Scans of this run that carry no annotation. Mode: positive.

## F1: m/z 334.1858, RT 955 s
**MEDIUM (8-33%)** 97.1133 99.1017 101.1046 109.1481 113.0254 115.0743 149.1821 171.1073
**STRONG (33-100%)** 316.1973 317.2039

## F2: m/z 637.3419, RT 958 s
**WEAK (0-8%)** 311.1178 337.1766 353.2141 385.2121 417.1622
**MEDIUM (8-33%)** 367.2282 581.2792
**STRONG (33-100%)** 375.1164 431.1906 637.3508

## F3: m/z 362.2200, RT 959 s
**WEAK (0-8%)** 101.0923 123.1392
**MEDIUM (8-33%)** 97.0736 99.1184 111.0266 113.1234 157.0905 327.1757 344.3467
**STRONG (33-100%)** 345.1822

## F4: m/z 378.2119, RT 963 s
**MEDIUM (8-33%)** 111.1263
**STRONG (33-100%)** 97.1260 99.0927 113.0816 115.1088 123.1551 157.1703 248.1937 360.3304 361.2085

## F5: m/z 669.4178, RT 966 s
**MEDIUM (8-33%)** 365.3051 367.3051 481.3484 595.4005
**STRONG (33-100%)** 308.2266 309.2554 539.3235 609.3665 611.4482 651.4211

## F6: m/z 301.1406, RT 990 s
**MEDIUM (8-33%)** 145.1580 177.1375 191.0406 241.1057 255.1389 259.2285 265.2038
**STRONG (33-100%)** 240.1867 283.1093 284.1500

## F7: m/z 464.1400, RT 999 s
**WEAK (0-8%)** 150.0453
**MEDIUM (8-33%)** 149.0446 151.0414 341.0200 342.0168 359.0298 360.0282 431.0863
**STRONG (33-100%)** 343.0161 361.0265

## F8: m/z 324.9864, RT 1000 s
**WEAK (0-8%)** 141.0386 153.1777 211.1519 283.3510
**MEDIUM (8-33%)** 137.1394 195.1377 267.2723 279.2798 289.1124
**STRONG (33-100%)** 307.3446

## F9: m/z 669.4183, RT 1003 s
**WEAK (0-8%)** 423.3098 545.5602
**MEDIUM (8-33%)** 425.2297 539.4106 549.4522 581.3947 609.4641 651.4651
**STRONG (33-100%)** 571.5128 611.3796

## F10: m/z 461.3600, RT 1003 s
**WEAK (0-8%)** 387.3511
**MEDIUM (8-33%)** 321.3326 403.3340 425.4470 443.3678 444.3916 445.2527
**STRONG (33-100%)** 289.2728 303.2023 307.2645

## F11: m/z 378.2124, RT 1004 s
**STRONG (33-100%)** 97.1340 99.0142 113.1354 115.0965 123.1494 141.0815 157.1190 248.2225 360.2950 361.2823

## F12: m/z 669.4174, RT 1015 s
**MEDIUM (8-33%)** 311.3141 581.5225 609.4062 652.5399
**STRONG (33-100%)** 539.1324 544.5448 545.4554 571.5808 611.3887 651.4352

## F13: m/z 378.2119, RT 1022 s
**MEDIUM (8-33%)** 101.0155 123.1345 141.0751
**STRONG (33-100%)** 97.1295 99.0519 113.1024 157.1552 248.1884 360.3481 361.2491

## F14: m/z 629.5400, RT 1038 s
**WEAK (0-8%)** 203.2092 204.1882 269.2695 270.2588 344.2940 396.3820
**MEDIUM (8-33%)** 343.3265
**STRONG (33-100%)** 342.3583

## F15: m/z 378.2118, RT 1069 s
**MEDIUM (8-33%)** 318.2326
**STRONG (33-100%)** 85.0517 97.0921 98.9680 113.1431 115.0996 157.1504 248.2201 360.3271 361.2567

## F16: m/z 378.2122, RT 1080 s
**MEDIUM (8-33%)** 101.0747 111.0802 113.1214 141.1379 157.0910 318.1716
**STRONG (33-100%)** 99.1079 248.1472 360.3102 361.1993

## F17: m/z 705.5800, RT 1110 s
**WEAK (0-8%)** 124.9997
**MEDIUM (8-33%)** 185.0771 186.0778
**STRONG (33-100%)** 184.0736

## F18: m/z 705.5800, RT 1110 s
**WEAK (0-8%)** 686.6422
**MEDIUM (8-33%)** 185.0610 186.0937 687.6996
**STRONG (33-100%)** 184.0903

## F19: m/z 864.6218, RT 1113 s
**WEAK (0-8%)** 680.3752 732.7017 766.8055 777.7013 804.7908 805.7147 846.7875
**MEDIUM (8-33%)** 733.6921
**STRONG (33-100%)** 679.6776 806.6874

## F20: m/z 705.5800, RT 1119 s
**MEDIUM (8-33%)** 185.0773 186.0779
**STRONG (33-100%)** 184.0737

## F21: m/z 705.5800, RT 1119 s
**WEAK (0-8%)** 686.6973
**MEDIUM (8-33%)** 185.0773 186.0603 687.6768
**STRONG (33-100%)** 184.0714

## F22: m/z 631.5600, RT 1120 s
**WEAK (0-8%)** 205.2425 271.3008 272.2781 345.3271 346.3408
**MEDIUM (8-33%)** 343.3065
**STRONG (33-100%)** 341.4110 342.3466

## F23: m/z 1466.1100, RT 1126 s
**WEAK (0-8%)** 748.7085 915.7615 916.7656 917.7808 1407.1995
**MEDIUM (8-33%)** 746.7516 747.6816
**STRONG (33-100%)** 732.6846 733.6713 734.6559

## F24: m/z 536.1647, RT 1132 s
**MEDIUM (8-33%)** 221.0848 223.0641 326.9665 341.0184 344.9772 359.0292
**STRONG (33-100%)** 149.0452 281.0516 299.0623 415.0375

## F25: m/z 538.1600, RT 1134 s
**MEDIUM (8-33%)** 151.0419 346.9749
**STRONG (33-100%)** 149.0452 281.0517 282.0521 283.0489 299.0623 300.0624 301.0597 417.0355

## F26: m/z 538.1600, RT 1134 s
**WEAK (0-8%)** 281.0689 282.0544 299.0767 301.0552 504.1732 521.8204
**MEDIUM (8-33%)** 283.0212 520.1801
**STRONG (33-100%)** 505.1111 521.1307

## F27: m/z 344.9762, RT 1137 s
**WEAK (0-8%)** 199.1899 256.2876 262.8002
**MEDIUM (8-33%)** 163.0841 217.0276 257.0185 299.1145 309.1789 328.2944
**STRONG (33-100%)** 327.2523

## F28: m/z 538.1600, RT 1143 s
**WEAK (0-8%)** 281.0310 282.1068 299.0928 301.0490
**MEDIUM (8-33%)** 283.0322
**STRONG (33-100%)** 505.1194 521.1614

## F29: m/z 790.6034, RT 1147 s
**WEAK (0-8%)** 650.1668
**MEDIUM (8-33%)** 605.5604 732.5782
**STRONG (33-100%)** 649.5560

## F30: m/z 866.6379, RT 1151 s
**WEAK (0-8%)** 542.7264 734.7120 779.6079 807.4684 822.5083 848.7545
**MEDIUM (8-33%)** 681.7046 735.7414 781.6581
**STRONG (33-100%)** 808.7163

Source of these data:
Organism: Homo sapiens
Instrument: LTQ Orbitrap Velos
This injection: extract: chloroform/methanol lipid phase (MPLEx); time: 8 h; treatment: mock infection (no virus); material: hepatocarcinoma cell line cells; method: lipidomics LC-MS/MS positive mode, LTQ Orbitrap Velos
Project: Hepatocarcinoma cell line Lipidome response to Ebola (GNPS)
